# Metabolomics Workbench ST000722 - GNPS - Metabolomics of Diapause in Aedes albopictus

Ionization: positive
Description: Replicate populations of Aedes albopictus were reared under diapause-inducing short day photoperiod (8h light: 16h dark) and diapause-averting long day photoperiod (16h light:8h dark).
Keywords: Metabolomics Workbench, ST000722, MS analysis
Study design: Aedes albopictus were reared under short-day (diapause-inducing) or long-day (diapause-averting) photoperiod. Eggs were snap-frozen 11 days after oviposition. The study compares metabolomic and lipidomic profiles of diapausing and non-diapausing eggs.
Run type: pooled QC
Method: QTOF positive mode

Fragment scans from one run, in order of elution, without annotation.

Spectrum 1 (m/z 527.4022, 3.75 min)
> 85.101	2
> 89.060	8
> 111.125	2
> 131.063	3
> 133.088	8
> 177.112	7
> 221.136	4
> 265.156	1
> 341.345	1
> 353.216	1
> 370.735	3
> 384.240	5
> 385.344	5
> 386.245	1
> 392.743	2
> 397.246	1
> 414.273	2
> 483.227	1
> 510.191	3
> 510.378	6
> 518.888	55
> 519.395	1
> 519.411	2
> 525.722	2
> 527.403	100

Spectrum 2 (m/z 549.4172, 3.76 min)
> 59.062	2
> 89.060	2
> 119.083	7
> 120.093	2
> 121.063	3
> 133.081	5
> 177.112	5
> 199.128	1
> 204.976	3
> 264.131	1
> 271.094	2
> 271.128	5
> 317.108	19
> 335.116	3
> 397.191	1
> 397.213	2
> 398.196	1
> 489.251	35
> 515.320	1
> 530.588	3
> 532.283	33
> 532.343	8
> 532.355	6
> 532.402	2
> 540.888	2
> 540.908	9
> 541.401	5
> 549.416	100

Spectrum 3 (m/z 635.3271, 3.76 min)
> 163.112	2
> 199.153	1
> 219.172	5
> 241.203	2
> 243.294	1
> 271.208	2
> 279.119	3
> 297.124	2
> 305.029	1
> 335.180	1
> 335.188	1
> 353.180	1
> 361.096	3
> 411.079	1
> 417.151	1
> 455.279	1
> 455.302	1
> 467.135	5
> 467.156	1
> 497.286	1
> 523.200	12
> 523.238	1
> 575.301	1
> 579.260	18
> 579.293	2
> 618.407	1
> 635.324	100

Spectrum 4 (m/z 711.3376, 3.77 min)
> 59.064	6
> 219.172	3
> 266.979	6
> 413.256	4
> 414.262	1
> 433.333	1
> 433.384	2
> 600.018	1
> 651.347	20
> 652.343	3
> 711.333	100

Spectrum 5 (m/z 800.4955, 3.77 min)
> 59.062	6
> 149.020	6
> 150.025	1
> 167.029	3
> 279.159	2
> 381.286	1
> 391.280	3
> 391.290	4
> 392.285	21
> 392.309	3
> 393.286	11
> 409.160	5
> 410.344	4
> 414.272	1
> 547.304	1
> 765.099	3
> 800.496	100

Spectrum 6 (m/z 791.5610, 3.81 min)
> 184.071	3
> 214.158	1
> 272.200	6
> 387.278	15
> 391.288	1
> 400.375	1
> 401.308	1
> 401.391	1
> 413.264	1
> 445.324	11
> 560.401	10
> 606.545	1
> 618.441	10
> 618.511	1
> 650.492	1
> 731.199	1
> 773.543	1
> 773.642	1
> 776.485	1
> 776.518	3
> 789.028	1
> 791.558	100

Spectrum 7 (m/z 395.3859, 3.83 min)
> 59.061	6
> 69.071	10
> 85.063	4
> 95.088	3
> 109.098	3
> 116.147	4
> 117.099	6
> 117.109	13
> 123.085	3
> 135.121	5
> 149.018	6
> 151.024	5
> 152.031	14
> 193.196	2
> 195.125	9
> 279.056	2
> 377.326	23
> 378.318	5
> 378.341	3
> 395.381	100

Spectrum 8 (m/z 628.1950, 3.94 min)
> 73.048	2
> 147.064	1
> 149.044	1
> 207.031	6
> 223.063	22
> 241.073	3
> 266.999	17
> 281.050	17
> 297.082	8
> 341.017	15
> 355.069	83
> 371.100	100
> 389.111	3
> 429.088	15
> 445.119	26
> 577.124	1
> 593.156	8
> 611.165	5
> 628.192	82

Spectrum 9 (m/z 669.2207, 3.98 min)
> 59.063	21
> 139.125	1
> 201.047	1
> 219.174	42
> 279.075	2
> 279.097	2
> 371.221	2
> 391.299	9
> 413.260	9
> 591.188	3
> 596.351	12
> 596.387	13
> 609.337	5
> 652.340	2
> 652.507	1
> 669.224	100

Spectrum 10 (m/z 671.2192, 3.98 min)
> 59.062	2
> 220.176	2
> 281.069	2
> 281.181	2
> 301.145	9
> 393.296	100
> 413.271	8
> 574.478	4
> 671.214	32

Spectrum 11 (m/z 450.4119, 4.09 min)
> 59.062	100
> 60.066	10
> 60.082	6
> 71.085	2
> 85.102	3
> 117.057	2
> 149.021	2
> 241.255	6
> 265.195	2
> 299.293	2
> 361.359	34
> 391.288	5
> 397.363	7
> 397.386	5
> 409.310	3
> 415.351	3
> 415.373	4
> 433.147	3
> 433.388	28
> 433.412	5
> 450.410	16

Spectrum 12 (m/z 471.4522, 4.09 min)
> 59.062	34
> 359.178	1
> 359.195	1
> 413.252	4
> 413.269	13
> 413.291	1
> 415.240	2
> 453.361	1
> 454.221	1
> 469.919	1
> 471.452	100

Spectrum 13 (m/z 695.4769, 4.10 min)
> 59.062	3
> 163.108	1
> 174.127	2
> 184.075	5
> 219.173	25
> 242.116	3
> 347.246	5
> 413.251	1
> 413.288	1
> 415.274	1
> 416.274	1
> 417.302	1
> 433.112	3
> 460.275	3
> 489.153	2
> 489.193	4
> 579.552	2
> 580.538	100
> 622.372	3
> 633.333	3
> 635.301	1
> 678.438	3
> 678.471	4

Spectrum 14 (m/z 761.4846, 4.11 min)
> 179.106	4
> 203.142	1
> 219.173	76
> 632.331	1
> 688.388	3
> 744.453	12
> 761.483	100

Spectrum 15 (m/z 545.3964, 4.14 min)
> 59.066	2
> 131.083	2
> 132.044	3
> 149.074	9
> 243.119	1
> 335.257	3
> 338.294	6
> 338.312	25
> 414.023	1
> 415.331	100
> 485.201	9
> 509.315	8
> 510.331	5
> 510.349	5
> 527.379	52
> 527.405	6

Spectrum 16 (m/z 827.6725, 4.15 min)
> 347.243	2
> 347.262	2
> 348.257	2
> 413.265	17
> 435.363	1
> 435.380	3
> 435.397	2
> 436.382	12
> 437.193	7
> 437.228	2
> 437.299	1
> 437.396	100
> 827.661	17

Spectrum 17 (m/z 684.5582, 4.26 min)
> 59.062	2
> 89.061	1
> 119.085	2
> 133.066	1
> 133.086	2
> 169.194	1
> 177.113	2
> 220.184	1
> 265.165	1
> 293.203	1
> 341.015	3
> 355.066	1
> 365.228	2
> 413.265	1
> 414.277	1
> 425.177	1
> 429.076	2
> 495.402	1
> 543.449	2
> 624.308	2
> 631.509	1
> 642.266	2
> 643.282	11
> 666.511	1
> 667.350	4
> 667.383	3
> 667.535	10
> 684.558	100

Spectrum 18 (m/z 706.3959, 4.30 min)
> 88.076	1
> 88.112	16
> 111.094	1
> 184.073	1
> 185.073	1
> 301.134	1
> 302.150	1
> 311.251	1
> 316.192	1
> 393.286	1
> 413.256	1
> 421.216	1
> 428.283	1
> 521.447	2
> 521.477	1
> 547.414	1
> 547.470	29
> 565.443	1
> 565.479	4
> 646.126	1
> 688.439	1
> 688.492	22
> 689.223	1
> 689.372	2
> 689.464	1
> 689.520	1
> 704.169	1
> 706.400	100

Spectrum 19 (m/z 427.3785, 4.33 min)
> 59.062	9
> 100.110	5
> 102.124	18
> 105.027	3
> 217.118	2
> 239.227	2
> 280.224	6
> 324.321	5
> 326.339	40
> 369.176	7
> 409.331	3
> 409.363	4
> 410.320	17
> 410.340	10
> 427.377	100

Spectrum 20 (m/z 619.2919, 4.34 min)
> 59.064	2
> 88.114	2
> 89.116	1
> 117.005	1
> 361.157	2
> 417.215	1
> 507.172	1
> 557.229	1
> 561.410	3
> 563.221	1
> 589.284	13
> 601.449	1
> 601.554	1
> 619.292	100

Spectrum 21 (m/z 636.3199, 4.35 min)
> 507.166	2
> 563.235	4
> 589.286	13
> 619.294	100
> 636.324	11

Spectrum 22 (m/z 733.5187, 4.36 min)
> 174.127	2
> 347.248	2
> 387.279	60
> 545.372	2
> 560.400	100
> 574.492	2
> 715.510	1
> 718.495	4
> 733.520	49

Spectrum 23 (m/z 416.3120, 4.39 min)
> 69.072	4
> 88.112	9
> 97.099	6
> 107.047	4
> 119.084	18
> 120.088	14
> 129.051	4
> 135.078	27
> 175.014	9
> 191.141	14
> 193.125	14
> 247.199	11
> 255.189	11
> 287.162	18
> 297.287	5
> 339.321	5
> 343.133	7
> 343.227	29
> 367.268	4
> 367.322	8
> 375.366	6
> 381.328	19
> 381.365	4
> 381.410	47
> 399.269	18
> 399.291	5
> 399.342	67
> 416.310	100

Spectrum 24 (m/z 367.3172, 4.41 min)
> 88.079	3
> 88.113	100
> 89.074	1
> 89.092	1
> 89.116	35
> 95.086	2
> 174.126	4
> 194.139	2
> 194.148	1
> 205.098	2
> 214.160	3
> 279.094	1
> 279.152	3
> 280.101	5
> 280.703	6
> 307.164	2
> 322.309	7
> 331.327	2
> 367.319	89

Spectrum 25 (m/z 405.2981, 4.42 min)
> 57.073	5
> 57.080	1
> 59.068	4
> 71.086	14
> 85.100	3
> 113.131	5
> 127.139	7
> 149.024	17
> 149.040	3
> 238.901	1
> 261.146	5
> 275.159	3
> 323.228	5
> 334.328	16
> 405.304	100

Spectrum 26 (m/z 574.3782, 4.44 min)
> 137.058	28
> 149.023	28
> 169.079	1
> 174.120	1
> 205.084	18
> 217.017	12
> 279.156	71
> 296.185	3
> 323.337	2
> 469.355	1
> 501.253	2
> 556.456	2
> 557.303	2
> 557.339	7
> 574.374	100

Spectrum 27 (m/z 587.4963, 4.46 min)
> 59.061	7
> 59.066	4
> 440.339	1
> 587.501	100

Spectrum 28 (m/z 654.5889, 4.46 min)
> 307.210	1
> 308.293	1
> 335.340	4
> 337.024	1
> 347.224	1
> 393.092	2
> 481.346	1
> 485.338	1
> 525.169	1
> 525.189	1
> 581.242	20
> 637.305	45
> 637.426	1
> 637.464	1
> 652.484	1
> 654.589	100

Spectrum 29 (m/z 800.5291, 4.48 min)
> 59.063	9
> 149.022	20
> 167.038	9
> 184.074	33
> 391.268	6
> 391.285	23
> 392.263	4
> 392.285	83
> 393.296	45
> 463.435	5
> 521.447	6
> 522.454	5
> 523.469	10
> 741.485	4
> 744.472	6
> 782.568	100

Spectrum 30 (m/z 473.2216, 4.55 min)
> 117.009	1
> 147.020	10
> 147.116	3
> 159.019	2
> 165.030	4
> 210.992	3
> 225.064	1
> 229.000	4
> 305.033	4
> 361.094	11
> 387.145	1
> 417.158	100
> 473.222	49

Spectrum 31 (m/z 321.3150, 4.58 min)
> 71.083	3
> 79.052	2
> 123.116	2
> 149.017	14
> 149.027	4
> 163.148	5
> 220.151	6
> 238.159	21
> 303.229	10
> 321.311	100

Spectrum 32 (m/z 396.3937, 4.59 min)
> 59.063	100
> 109.105	2
> 118.084	4
> 118.125	4
> 135.121	1
> 177.161	3
> 295.202	3
> 338.243	2
> 338.337	9
> 361.278	4
> 379.300	2
> 379.344	2
> 379.361	8
> 396.396	95

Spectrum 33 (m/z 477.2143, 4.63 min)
> 57.073	2
> 59.063	2
> 147.022	1
> 147.116	2
> 159.080	2
> 193.039	3
> 205.040	2
> 213.162	3
> 215.143	10
> 223.051	17
> 241.061	1
> 243.174	4
> 271.204	18
> 277.141	1
> 279.114	25
> 281.131	2
> 287.027	1
> 297.125	2
> 305.033	16
> 335.178	52
> 343.080	1
> 361.096	35
> 417.159	100
> 477.218	8

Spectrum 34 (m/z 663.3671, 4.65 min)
> 59.063	3
> 184.071	1
> 605.295	2
> 605.317	10
> 605.352	2
> 607.425	1
> 621.318	2
> 663.372	100

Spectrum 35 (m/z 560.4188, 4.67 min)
> 88.114	12
> 165.091	2
> 174.127	2
> 214.148	1
> 275.242	1
> 309.248	1
> 334.341	1
> 369.349	1
> 387.278	18
> 397.319	1
> 417.268	1
> 443.409	1
> 464.981	3
> 475.417	3
> 477.009	1
> 525.400	2
> 525.420	5
> 543.375	1
> 543.386	1
> 543.430	1
> 543.515	1
> 543.533	1
> 560.420	100

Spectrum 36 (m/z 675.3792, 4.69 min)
> 184.073	15
> 185.079	5
> 186.081	2
> 338.336	1
> 384.238	1
> 467.367	1
> 468.384	1
> 488.452	1
> 516.480	3
> 528.304	1
> 534.480	3
> 563.208	1
> 616.170	2
> 619.293	1
> 640.622	1
> 657.511	8
> 658.522	2
> 675.383	100

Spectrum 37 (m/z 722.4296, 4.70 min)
> 101.109	1
> 102.129	20
> 279.115	1
> 335.176	2
> 433.153	2
> 453.120	2
> 509.184	8
> 565.244	7
> 621.309	100
> 722.422	82

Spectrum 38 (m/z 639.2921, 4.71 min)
> 215.143	2
> 216.146	2
> 223.052	6
> 224.055	4
> 241.062	1
> 242.198	1
> 271.206	5
> 272.209	6
> 279.115	7
> 280.118	6
> 335.177	9
> 336.181	11
> 397.059	2
> 398.064	2
> 434.156	2
> 453.121	9
> 454.125	11
> 509.184	19
> 510.187	29
> 565.247	12
> 566.249	39
> 620.334	3
> 621.310	10
> 622.312	100
> 623.356	1
> 623.750	2
> 623.949	4
> 624.324	3

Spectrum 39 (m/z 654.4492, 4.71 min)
> 119.089	2
> 175.111	9
> 213.091	2
> 269.153	20
> 281.158	3
> 319.136	8
> 325.215	74
> 335.344	2
> 337.020	3
> 337.214	14
> 375.192	14
> 431.258	23
> 453.129	4
> 454.119	2
> 487.319	55
> 509.215	3
> 510.187	8
> 510.220	2
> 525.184	5
> 566.253	4
> 581.240	40
> 581.352	4
> 622.318	7
> 623.317	6
> 637.304	89
> 637.442	6
> 652.526	2
> 654.446	100

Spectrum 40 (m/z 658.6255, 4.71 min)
> 306.276	1
> 311.256	3
> 333.323	1
> 335.340	3
> 469.375	1
> 517.423	22
> 656.532	1
> 658.621	100

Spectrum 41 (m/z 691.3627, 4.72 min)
> 71.063	18
> 184.075	13
> 185.080	3
> 186.079	2
> 280.256	1
> 281.266	1
> 282.277	1
> 301.131	2
> 304.259	2
> 413.271	4
> 532.478	1
> 673.512	2
> 673.541	1
> 691.358	100

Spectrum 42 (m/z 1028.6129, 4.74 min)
> 335.173	1
> 391.284	2
> 509.183	5
> 565.243	8
> 621.307	100
> 638.331	38
> 1028.608	14

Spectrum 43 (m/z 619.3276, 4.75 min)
> 431.132	42
> 601.485	100

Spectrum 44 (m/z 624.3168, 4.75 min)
> 216.144	1
> 223.051	1
> 224.055	1
> 225.057	1
> 271.210	1
> 272.210	1
> 273.209	1
> 279.111	1
> 280.118	2
> 281.120	1
> 282.123	1
> 335.180	1
> 336.181	2
> 337.183	2
> 338.180	1
> 399.067	1
> 434.156	1
> 435.160	1
> 454.125	1
> 455.132	4
> 456.130	4
> 510.191	2
> 511.189	11
> 512.193	16
> 566.242	1
> 567.251	5
> 568.257	16
> 624.320	100

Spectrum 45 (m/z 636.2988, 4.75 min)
> 337.162	21
> 467.471	19
> 495.433	60
> 619.271	7
> 619.299	28
> 619.347	29
> 621.316	100

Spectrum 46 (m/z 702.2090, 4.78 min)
> 73.049	1
> 147.069	1
> 149.043	1
> 184.071	1
> 207.032	4
> 223.064	13
> 267.001	10
> 281.048	15
> 297.083	8
> 315.093	3
> 324.988	1
> 341.017	27
> 355.070	54
> 371.100	49
> 429.087	35
> 445.122	32
> 453.349	1
> 463.128	1
> 503.116	2
> 519.116	1
> 519.144	2
> 643.290	8
> 644.300	12
> 667.169	7
> 667.194	4
> 685.191	4
> 699.987	1
> 702.212	100

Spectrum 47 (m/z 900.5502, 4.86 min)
> 337.273	3
> 339.290	2
> 623.503	100
> 883.529	20
> 900.557	25

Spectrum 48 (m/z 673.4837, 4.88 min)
> 184.073	7
> 189.162	1
> 206.190	14
> 514.460	89
> 532.472	15
> 612.439	2
> 655.479	27
> 673.491	100

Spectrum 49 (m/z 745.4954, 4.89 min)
> 125.107	5
> 184.072	4
> 311.258	1
> 337.273	2
> 465.423	3
> 466.433	6
> 467.432	6
> 571.660	1
> 573.487	100
> 643.289	2
> 644.289	4

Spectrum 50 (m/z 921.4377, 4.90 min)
> 301.140	30
> 643.291	100
> 921.451	98

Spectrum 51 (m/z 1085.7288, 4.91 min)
> 463.413	1
> 464.413	2
> 465.426	100
> 643.292	27
> 1085.729	78
